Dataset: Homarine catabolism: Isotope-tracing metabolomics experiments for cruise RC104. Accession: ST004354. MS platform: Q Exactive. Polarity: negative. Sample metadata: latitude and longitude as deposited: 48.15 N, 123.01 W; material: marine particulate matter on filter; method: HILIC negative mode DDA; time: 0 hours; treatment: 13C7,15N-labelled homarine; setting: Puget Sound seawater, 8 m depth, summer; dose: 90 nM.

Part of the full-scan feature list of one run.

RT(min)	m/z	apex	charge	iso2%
24.34	139.0331	3.5e4	-	-
24.34	283.6352	2.1e4	-	-
24.36	174.9735	3.5e4	-	-
24.36	234.0991	2.5e4	-	-
24.36	127.9977	2.5e4	-	-
24.38	113.0231	5.4e4	-	-
24.38	123.0317	3.0e4	-	-
24.38	229.0726	2.8e4	-	-
24.38	161.0539	2.6e4	-	-
24.40	112.9843	4.0e4	-	-
24.40	63.9994	3.3e4	-	-
24.42	159.0400	7.7e4	-	-
24.42	128.0089	5.3e4	-	-
24.42	292.9053	3.8e4	-	-
24.42	211.9118	3.3e4	-	-
24.44	61.0359	7.2e4	-	-
24.44	223.0831	6.2e4	-	-
24.45	121.9984	3.8e4	-	-
24.47	184.0065	7.2e4	-	-
24.47	164.0648	5.2e4	-	-
24.47	181.0610	5.0e4	-	-
24.47	115.0217	4.5e4	-	-
24.47	74.0189	4.0e4	-	-
24.47	216.0521	3.5e4	-	-
24.47	205.0360	3.3e4	-	-
24.49	131.0450	7.5e4	-	-
24.49	157.0244	7.4e4	-	-
24.49	83.0318	6.7e4	-	-
24.49	147.0189	5.7e4	-	-
24.49	142.0134	4.8e4	-	-
24.49	124.0221	4.8e4	-	-
24.49	129.0909	4.2e4	-	-
24.49	225.0624	4.1e4	-	-
24.49	132.0304	4.0e4	-	-
24.49	71.0237	3.7e4	-	-
24.49	126.0548	3.5e4	-	-
24.50	158.0461	5.1e4	-	-
24.50	178.0725	4.5e4	-	-
24.50	79.0162	4.0e4	-	-
24.50	156.0556	3.7e4	-	-
24.50	115.0024	3.6e4	-	-
24.50	75.0268	3.1e4	-	-
24.52	238.9481	7.5e4	-	-
24.52	176.0649	4.1e4	-	-
24.52	280.9052	3.6e4	-	-
24.52	76.9687	3.3e4	-	-
24.52	192.0517	2.7e4	-	-
24.54	200.0570	7.5e4	-	-
24.54	160.9533	7.3e4	-	-
24.54	84.0441	6.2e4	-	-
24.54	105.0180	4.9e4	-	-
24.54	248.0786	4.6e4	-	-
24.54	183.0515	4.2e4	-	-
24.54	222.0515	3.4e4	-	-
24.55	219.0881	8.1e4	-	-
24.55	110.0364	5.1e4	-	-
24.55	246.0993	5.0e4	-	-
24.55	146.0542	4.8e4	-	-
24.55	136.0392	4.4e4	-	-
24.55	107.0602	3.5e4	-	-
24.57	146.0459	4.2e4	-	-
24.57	228.0694	3.6e4	-	-
24.57	201.0410	3.6e4	-	-
24.59	206.9366	7.8e4	-	-
24.59	102.9884	5.2e4	-	-
24.59	163.0251	4.8e4	-	-
24.59	73.0394	4.5e4	-	-
24.61	61.9980	5.4e4	-	-
24.61	288.8865	4.6e4	-	-
24.61	137.0709	4.2e4	-	-
24.61	144.0403	4.0e4	-	-
24.61	124.0266	3.9e4	-	-
24.61	77.9901	3.2e4	-	-
24.62	185.0460	5.8e4	-	-
24.62	114.0547	5.1e4	-	-
24.62	204.0883	4.8e4	-	-
24.62	220.9499	4.8e4	-	-
24.64	106.0478	7.6e4	-	-
24.64	174.0412	5.8e4	-	-
24.64	193.0359	4.8e4	-	-
24.68	258.9090	6.1e4	-	-
24.70	95.0601	7.1e4	-	-
24.70	175.0252	5.3e4	-	-
24.72	143.1066	6.8e4	-	-
24.72	164.0567	5.2e4	-	-
24.74	210.0513	8.3e4	-	-
24.74	206.0564	8.0e4	-	-
24.74	107.0367	7.9e4	-	-
24.74	129.0545	7.2e4	-	-
24.74	122.0428	7.0e4	-	-
24.74	142.0498	5.7e4	-	-
24.74	419.8672	5.1e4	-	-
24.76	183.0402	7.7e4	-	-
24.76	198.0778	4.9e4	-	-
24.76	111.0380	4.7e4	-	-
24.78	119.0602	4.9e4	-	-
24.79	621.7949	8.4e4	-	-
24.79	185.0460	7.6e4	-	-
24.79	122.0711	7.4e4	-	-
24.79	178.0249	6.9e4	-	-
